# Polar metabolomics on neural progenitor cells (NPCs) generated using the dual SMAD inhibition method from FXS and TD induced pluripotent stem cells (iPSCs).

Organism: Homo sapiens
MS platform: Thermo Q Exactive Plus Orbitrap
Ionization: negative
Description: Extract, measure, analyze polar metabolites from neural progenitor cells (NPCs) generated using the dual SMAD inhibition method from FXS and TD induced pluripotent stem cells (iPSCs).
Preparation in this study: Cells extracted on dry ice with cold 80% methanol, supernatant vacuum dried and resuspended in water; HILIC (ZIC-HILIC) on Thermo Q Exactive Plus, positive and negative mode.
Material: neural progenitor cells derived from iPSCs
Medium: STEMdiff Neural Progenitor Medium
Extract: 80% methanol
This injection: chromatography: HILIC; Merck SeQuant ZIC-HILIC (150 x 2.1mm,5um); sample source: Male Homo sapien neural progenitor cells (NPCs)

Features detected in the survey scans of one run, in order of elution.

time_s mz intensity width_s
924 233.068 2.3e5 3
924 201.041 2.3e5 22
924 197.057 2.2e5 14
924 123.066 2.2e5 26
924 251.105 2.2e5 3
924 161.035 2.2e5 10
924 206.057 2.1e5 14
924 188.065 2.0e5 12
924 190.081 1.9e5 26
924 131.043 1.9e5 23
924 134.054 1.9e5 17
924 175.025 1.9e5 25
924 270.111 1.9e5 5
924 141.020 1.9e5 12
924 254.105 1.9e5 6
924 149.071 1.9e5 7
924 145.040 1.9e5 13
924 119.043 1.8e5 38
924 222.078 1.8e5 3
924 266.116 1.8e5 4
924 163.025 1.7e5 27
924 238.085 1.6e5 4
924 204.077 1.6e5 9
924 189.089 1.6e5 12
924 181.051 1.6e5 6
924 247.095 1.6e5 6
924 170.071 1.6e5 9
924 256.095 1.6e5 8
924 195.088 1.6e5 9
924 247.084 1.5e5 6
924 224.058 1.5e5 6
924 129.045 1.4e5 7
924 179.093 1.4e5 9
924 243.089 1.4e5 6
924 233.080 1.4e5 4
924 208.072 1.4e5 13
924 148.070 1.4e5 14
924 147.019 1.3e5 10
924 242.080 1.3e5 4
924 287.127 1.3e5 4
924 261.111 1.3e5 9
924 222.063 1.2e5 4
924 248.116 1.2e5 4
924 276.110 1.1e5 4
930 113.023 1.3e5 10
930 71.012 1.2e5 10
932 298.914 1.5e5 66
933 153.041 1.4e5 12
933 182.963 1.2e5 20
935 155.035 3.4e5 23
935 219.052 1.8e5 12
935 141.020 1.6e5 6
935 163.069 1.6e5 23
935 165.066 1.5e5 19
935 181.051 1.5e5 6
935 149.071 1.5e5 10
935 187.081 1.5e5 13
935 204.077 1.4e5 6
936 406.903 3.0e5 143
936 189.089 1.4e5 9
936 151.025 1.4e5 6
936 122.043 1.3e5 10
936 126.066 1.3e5 9
936 195.088 1.2e5 9
937 106.043 1.6e5 6
937 110.071 1.3e5 13
937 118.950 1.2e5 19
937 112.014 1.2e5 9
939 213.185 1.1e5 13
942 117.020 3.4e5 6
943 122.032 1.3e5 16
946 162.041 1.4e5 12
946 204.913 1.2e5 14
949 185.154 1.8e5 286
949 145.040 1.5e5 6
949 103.039 1.3e5 30
949 154.086 1.2e5 16
950 117.020 6.4e5 9
950 104.024 4.7e5 19
950 115.014 4.3e5 19
950 76.987 3.4e5 12
950 143.045 2.0e5 36
950 87.019 1.6e5 13
950 190.081 1.6e5 9
950 142.061 1.6e5 14
950 151.070 1.5e5 49
950 131.043 1.3e5 10
950 151.014 1.3e5 6
950 121.059 1.3e5 22
950 93.019 1.3e5 6
950 125.054 1.2e5 14
950 187.081 1.2e5 12
950 73.015 1.2e5 16
950 163.069 1.2e5 12
953 154.959 1.5e5 29
953 113.023 1.2e5 17
955 226.110 1.4e5 10
956 182.056 4.0e5 36
956 271.095 2.8e5 7
956 112.003 2.4e5 36
956 201.041 2.0e5 9
956 228.053 1.6e5 7
956 153.041 1.4e5 14
956 253.085 3.0e5 16
958 166.061 1.0e6 19
958 138.030 1.0e6 19
958 178.061 1.0e6 17
958 120.019 9.9e5 9
958 117.020 9.8e5 7
958 191.057 9.6e5 17
958 201.078 9.6e5 17
958 173.082 9.5e5 19
958 198.078 9.3e5 17
958 135.055 9.0e5 17
958 184.062 8.6e5 9
958 147.030 8.6e5 7
958 190.073 8.6e5 36
958 188.057 8.4e5 17
958 205.072 8.3e5 17
958 179.057 8.2e5 17
958 176.046 8.0e5 17
958 158.046 7.8e5 9
958 193.072 7.5e5 17
958 135.019 7.3e5 7
958 174.066 7.1e5 17
958 203.057 7.0e5 16
958 159.030 7.0e5 9
958 158.035 6.8e5 7
958 177.041 6.8e5 9
958 199.062 6.4e5 7
958 200.057 6.3e5 16
958 132.019 6.0e5 19
958 160.062 6.0e5 17
958 174.078 6.0e5 16
958 162.030 5.9e5 17
958 133.059 5.9e5 22
958 196.062 5.8e5 9
958 183.067 5.7e5 9
958 89.013 5.6e5 9
958 212.094 5.6e5 14
958 210.078 5.5e5 17
958 204.088 5.4e5 17
958 203.093 5.4e5 17
958 217.073 5.3e5 17
958 200.093 5.2e5 17
958 213.089 5.2e5 17
958 191.093 5.2e5 17
958 190.061 5.0e5 9
958 97.003 4.9e5 19
958 218.068 4.9e5 17
958 176.057 4.9e5 17
958 226.073 4.8e5 8
958 185.046 4.7e5 9
958 143.035 4.6e5 7
958 142.040 4.6e5 17
958 172.051 4.6e5 9
958 118.003 4.5e5 7
958 244.084 4.5e5 8
958 219.088 4.4e5 14
958 189.041 4.4e5 9
958 211.073 4.3e5 7
958 176.082 4.2e5 9
958 168.041 4.1e5 36
958 156.056 4.1e5 17
958 199.073 4.1e5 17
958 169.051 4.0e5 17
958 267.100 3.9e5 6
958 259.095 3.9e5 6
958 158.071 3.8e5 7
958 212.057 3.8e5 16
958 180.041 3.8e5 14
958 180.077 3.8e5 38
958 207.088 3.7e5 17
958 170.046 3.7e5 7
958 194.056 3.6e5 7
958 174.041 3.6e5 7
958 155.035 3.6e5 9
958 215.057 3.6e5 7
958 213.078 3.5e5 9
958 188.093 3.4e5 9
958 144.019 3.4e5 7
958 146.046 3.3e5 16
958 115.029 3.1e5 9
958 119.035 3.1e5 9
958 188.046 3.1e5 7
958 167.056 3.1e5 19
958 206.068 3.1e5 16
958 124.014 3.1e5 16
958 178.072 3.0e5 9
958 192.077 3.0e5 19
958 258.100 2.9e5 8
958 207.052 2.8e5 9
958 231.100 2.8e5 6
958 167.045 2.8e5 17
958 182.046 2.7e5 7
958 197.057 2.7e5 6
958 164.057 2.7e5 17
958 186.041 2.7e5 7
958 218.104 2.7e5 9
958 257.116 2.7e5 7
958 215.068 2.7e5 16
958 224.094 2.6e5 7
958 242.068 2.6e5 9
958 217.084 2.6e5 17
958 204.052 2.6e5 14
958 209.067 2.5e5 35
958 174.030 2.5e5 7
958 186.066 2.4e5 16
958 201.089 2.4e5 17
958 149.082 2.4e5 17
958 181.072 2.4e5 19
958 269.116 2.4e5 7
958 197.083 2.3e5 13
958 92.013 2.3e5 7
958 285.111 2.3e5 7
958 219.052 2.3e5 6
958 234.063 2.2e5 4
958 192.088 2.2e5 16
958 198.041 2.2e5 7
958 141.020 2.1e5 6
958 202.062 2.1e5 7
958 195.088 2.1e5 6
958 123.066 2.1e5 16
958 216.052 2.1e5 14
958 192.041 2.1e5 30
958 154.025 2.0e5 22
958 165.066 2.0e5 17
958 206.057 1.9e5 7
958 151.025 1.9e5 7
958 165.030 1.9e5 16
958 151.070 1.8e5 22
958 188.082 1.8e5 16
958 233.104 1.8e5 7
958 296.127 1.7e5 13
958 152.082 1.7e5 35
958 189.089 1.7e5 14
958 125.071 1.7e5 63
958 236.079 1.6e5 9
958 181.051 1.6e5 9
958 250.095 1.6e5 8
958 215.105 1.5e5 7
958 203.068 1.5e5 14
958 170.056 1.4e5 20
958 179.093 1.4e5 14
958 286.106 1.4e5 4
958 194.939 1.4e5 17
958 244.120 1.3e5 10
958 100.998 1.3e5 6
958 235.074 1.2e5 7
958 231.052 1.2e5 6
959 220.084 3.6e5 7
961 174.954 1.3e5 10
962 103.039 1.4e5 17
965 102.018 1.8e5 20
965 124.059 1.2e5 9
966 117.020 7.6e5 17
966 84.019 4.9e5 16
966 85.039 2.3e5 13
966 142.061 1.8e5 10
966 201.041 1.8e5 14
966 96.019 1.8e5 14
966 190.081 1.7e5 16
966 196.072 1.7e5 12
966 204.077 1.7e5 7
966 83.032 1.6e5 26
966 163.025 1.6e5 9
966 188.065 1.5e5 10
966 219.052 1.4e5 17
966 203.076 1.4e5 6
966 140.034 1.4e5 16
966 192.052 1.4e5 12
966 108.027 1.4e5 14
966 188.082 1.3e5 14
966 145.040 1.3e5 10
966 213.185 1.3e5 12
966 195.067 1.3e5 7
966 203.068 1.3e5 7
966 245.116 1.2e5 4
966 169.061 1.2e5 12
966 151.014 1.1e5 12
968 197.057 1.5e5 16
968 198.041 1.2e5 6
968 113.023 1.1e5 12
969 106.042 4.8e5 6
969 106.043 1.6e5 6
971 179.093 1.4e5 12
972 134.054 1.6e5 12
975 122.032 1.1e5 20
976 119.043 1.4e5 19
978 189.089 1.3e5 7
